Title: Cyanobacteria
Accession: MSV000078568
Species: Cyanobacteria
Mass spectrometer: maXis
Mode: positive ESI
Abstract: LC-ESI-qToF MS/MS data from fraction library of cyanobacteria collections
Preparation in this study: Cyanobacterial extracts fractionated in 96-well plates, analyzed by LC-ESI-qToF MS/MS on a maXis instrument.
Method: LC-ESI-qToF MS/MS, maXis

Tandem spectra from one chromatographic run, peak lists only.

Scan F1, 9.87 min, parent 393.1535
149.0210 | 10000
254.8805 | 3849
159.0821 | 2655
140.1213 | 2611
119.0923 | 2477
161.0032 | 2389
321.0914 | 2080
167.0345 | 1947
113.1338 | 1902
391.2845 | 1858
206.9953 | 1770
252.0482 | 1726
153.1228 | 1682
277.1901 | 1682
329.1105 | 1682
280.1566 | 1636
353.1775 | 1636
370.2719 | 1636

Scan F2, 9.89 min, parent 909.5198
226.9487 | 10000
905.6649 | 7355
294.9376 | 6697
771.7953 | 5849
574.0370 | 5472
313.0515 | 5000
183.0165 | 4905
105.0724 | 4810
200.9532 | 4810
906.4365 | 4714
227.9592 | 4528
498.8948 | 4528
654.3313 | 4338
446.1378 | 4149
284.2617 | 4056
362.9281 | 4056
692.8193 | 4056
283.2996 | 3961

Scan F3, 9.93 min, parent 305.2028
303.1515 | 10000
305.2063 | 7921
220.2183 | 5149
266.9465 | 5149
177.1287 | 4851
247.0814 | 4851
205.0506 | 4455
303.1845 | 4158
214.8503 | 3960
149.0212 | 3663
187.1533 | 3465

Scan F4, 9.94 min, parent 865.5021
473.1041 | 10000
329.2443 | 8993
480.5434 | 6240
748.8276 | 5965
226.9543 | 5781
499.2820 | 5507
362.9149 | 4955
477.3578 | 4681
268.1476 | 4312
295.1246 | 4312
481.5451 | 4312
497.3318 | 4312
420.9077 | 4222
159.0772 | 4038
365.2653 | 4038
596.2468 | 4038
167.0661 | 3945
310.1853 | 3945

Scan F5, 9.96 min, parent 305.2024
303.1070 | 10000
149.0331 | 6316
303.1941 | 5893
158.0546 | 5791
283.2324 | 5684
303.2322 | 5369
238.9044 | 5053
261.9046 | 4738
187.1666 | 4000
158.9716 | 3896
170.9645 | 3896
207.0695 | 3896

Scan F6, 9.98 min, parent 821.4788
226.9478 | 10000
429.2380 | 9853
362.9307 | 9622
434.2888 | 6136
414.2661 | 5759
775.5604 | 5759
818.5968 | 5077
242.9349 | 5000
179.1121 | 4545
685.4574 | 4545
219.1470 | 4017
158.9639 | 3864
581.3681 | 3864
360.1744 | 3713
817.6697 | 3713
321.9935 | 3636
814.5117 | 3636
294.9379 | 3561

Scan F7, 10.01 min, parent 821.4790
414.2581 | 10000
807.4850 | 10000
430.9066 | 9225
226.9455 | 8963
784.0545 | 7793
817.6293 | 7536
147.1200 | 7402
295.1331 | 6627
526.9646 | 6494
315.2271 | 6237
552.8378 | 6237
819.6372 | 6237
158.9606 | 5847
341.2449 | 5714
353.2068 | 5714
792.3005 | 5585
288.9270 | 5457
417.2526 | 5457

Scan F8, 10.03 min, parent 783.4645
393.2964 | 10000
413.2655 | 4277
394.3002 | 2146
414.2681 | 1121
395.3021 | 629
301.1396 | 345
415.2712 | 274

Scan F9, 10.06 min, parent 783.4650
393.2963 | 10000
413.2658 | 6157
394.2969 | 3003
414.2686 | 2126
395.3012 | 483
301.1393 | 428
390.2597 | 323
431.2828 | 246
415.2719 | 227
391.2714 | 217
286.1299 | 211
345.2083 | 201

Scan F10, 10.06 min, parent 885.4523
495.2989 | 10000
413.2658 | 4739
496.3012 | 2930
414.2683 | 1262
498.2408 | 428
497.3021 | 416
494.5640 | 351
226.9529 | 252
415.2660 | 241
495.5683 | 241
158.9641 | 208

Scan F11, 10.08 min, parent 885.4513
495.3001 | 10000
413.2658 | 6880
496.3020 | 3792
414.2687 | 1483
226.9515 | 1102
494.5662 | 1010
497.3102 | 929
301.1423 | 710
268.9606 | 473
430.9105 | 433
495.5705 | 433
499.2426 | 427
492.3206 | 421
515.3089 | 410
158.9629 | 398
498.2465 | 387
499.3236 | 375
359.1562 | 358

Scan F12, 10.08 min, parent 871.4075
413.2657 | 10000
414.2687 | 3008
481.2532 | 1068
480.5477 | 934
301.1407 | 545
481.5525 | 542
803.5478 | 366
415.2705 | 291
482.2551 | 290
